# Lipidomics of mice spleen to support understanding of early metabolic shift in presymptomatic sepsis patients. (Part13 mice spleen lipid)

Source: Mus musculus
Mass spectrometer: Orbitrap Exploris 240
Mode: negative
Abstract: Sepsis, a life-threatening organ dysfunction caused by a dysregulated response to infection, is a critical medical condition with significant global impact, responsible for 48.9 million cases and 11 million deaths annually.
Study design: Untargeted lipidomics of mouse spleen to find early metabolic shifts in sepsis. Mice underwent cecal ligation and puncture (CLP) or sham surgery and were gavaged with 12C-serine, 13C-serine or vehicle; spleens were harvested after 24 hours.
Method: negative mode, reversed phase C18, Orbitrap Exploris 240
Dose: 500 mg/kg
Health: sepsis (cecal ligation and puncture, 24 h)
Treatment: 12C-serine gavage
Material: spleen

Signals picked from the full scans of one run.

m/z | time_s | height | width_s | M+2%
1089.161 | 719 | 2.8e5 | 26 | -
1171.217 | 720 | 2.9e5 | 15 | 97
1094.201 | 721 | 3.1e5 | 13 | -
1093.203 | 721 | 2.7e5 | 14 | -
879.127 | 721 | 2.6e5 | 16 | 28
1057.224 | 722 | 7.3e5 | 13 | 90
804.631 | 723 | 4.1e5 | 12 | -
829.644 | 724 | 3.8e5 | 12 | -
803.628 | 725 | 7.5e5 | 13 | -
1079.188 | 726 | 1.8e6 | 12 | -
1003.170 | 726 | 1.5e6 | 12 | -
1081.191 | 726 | 1.5e6 | 12 | 38
1030.191 | 726 | 1.4e6 | 12 | 34
776.559 | 726 | 1.3e6 | 12 | -
1002.172 | 726 | 1.2e6 | 12 | -
1130.169 | 726 | 6.8e5 | 12 | -
1112.121 | 726 | 4.9e5 | 14 | -
1105.086 | 726 | 4.3e5 | 12 | -
878.134 | 726 | 3.3e5 | 20 | -
1126.035 | 727 | 2.9e5 | 14 | -
893.155 | 728 | 1.7e6 | 10 | 74
1100.089 | 728 | 1.5e6 | 12 | -
1029.193 | 728 | 1.5e6 | 8 | -
1001.171 | 728 | 1.3e6 | 12 | -
1136.065 | 728 | 8.6e5 | 13 | -
1093.059 | 728 | 8.4e5 | 12 | 51
1005.168 | 728 | 7.4e5 | 11 | 27
1090.060 | 728 | 6.6e5 | 11 | -
875.145 | 728 | 6.2e5 | 17 | -
877.139 | 728 | 5.1e5 | 17 | -
803.104 | 728 | 4.0e5 | 11 | -
1131.171 | 728 | 3.9e5 | 11 | 20
1099.172 | 728 | 3.6e5 | 14 | -
956.122 | 728 | 3.4e5 | 16 | -
1084.188 | 728 | 3.2e5 | 10 | -
965.195 | 729 | 2.3e6 | 12 | 88
1102.088 | 729 | 1.7e6 | 11 | 49
1080.193 | 729 | 1.5e6 | 12 | -
1110.120 | 729 | 6.2e5 | 13 | -
876.145 | 729 | 5.6e5 | 12 | -
1101.173 | 729 | 4.0e5 | 12 | 36
804.106 | 729 | 3.3e5 | 12 | -
1138.063 | 729 | 1.3e6 | 12 | 63
1127.169 | 729 | 1.3e6 | 12 | 89
1128.038 | 729 | 5.2e5 | 12 | 78
805.104 | 729 | 3.1e5 | 10 | -
1092.059 | 730 | 1.0e6 | 11 | -
953.121 | 730 | 6.3e5 | 18 | 82
1127.044 | 730 | 2.9e5 | 12 | -
1142.058 | 730 | 2.8e5 | 11 | -
806.591 | 731 | 1.8e6 | 13 | 13
1070.111 | 731 | 3.2e5 | 14 | 100
1062.066 | 733 | 2.9e5 | 13 | -
1199.029 | 734 | 4.7e5 | 10 | -
1029.155 | 736 | 1.4e6 | 8 | 17
1196.030 | 736 | 3.6e5 | 12 | -
1161.218 | 736 | 5.4e5 | 13 | -
1198.028 | 736 | 5.4e5 | 12 | -
1200.027 | 736 | 3.8e5 | 12 | 38
1178.187 | 737 | 3.2e5 | 18 | -
1231.199 | 738 | 6.5e5 | 12 | -
1116.213 | 738 | 6.1e5 | 12 | 66
1115.212 | 738 | 5.2e5 | 13 | -
1229.204 | 738 | 4.6e5 | 12 | -
1153.187 | 738 | 4.1e5 | 12 | 61
1233.190 | 738 | 3.9e5 | 12 | 36
1152.188 | 738 | 3.0e5 | 12 | -
352.853 | 739 | 1.9e6 | 3 | -
239.949 | 739 | 1.5e6 | 3 | -
225.897 | 739 | 1.2e6 | 3 | -
231.932 | 739 | 1.1e6 | 3 | -
205.988 | 739 | 7.8e5 | 3 | -
221.025 | 739 | 7.8e5 | 3 | -
1125.170 | 739 | 6.6e5 | 3 | -
215.868 | 739 | 6.3e5 | 10 | -
1252.104 | 739 | 5.4e5 | 10 | 61
1115.140 | 739 | 5.3e5 | 3 | -
1208.057 | 739 | 5.1e5 | 10 | 56
241.946 | 739 | 4.3e5 | 3 | -
227.894 | 739 | 4.3e5 | 3 | -
1206.058 | 739 | 4.2e5 | 10 | -
1250.106 | 739 | 4.1e5 | 10 | -
1148.092 | 739 | 3.8e5 | 9 | -
229.920 | 739 | 3.7e5 | 7 | -
217.866 | 739 | 3.6e5 | 18 | -
1118.138 | 739 | 3.5e5 | 3 | -
1146.093 | 739 | 3.5e5 | 11 | -
1240.076 | 740 | 3.2e5 | 11 | -
1242.076 | 740 | 5.0e5 | 11 | 75
1232.195 | 740 | 5.0e5 | 12 | -
1151.188 | 740 | 2.7e5 | 12 | -
1036.096 | 752 | 1.8e6 | 17 | -
1038.094 | 752 | 1.2e6 | 18 | 40
1035.100 | 752 | 8.6e5 | 18 | -
923.646 | 752 | 3.1e5 | 14 | -
1039.229 | 753 | 1.2e6 | 14 | 17
963.270 | 753 | 5.3e5 | 10 | 69
726.544 | 753 | 5.1e5 | 12 | 20
1061.141 | 753 | 3.9e5 | 11 | -
1131.131 | 753 | 3.2e5 | 10 | 99
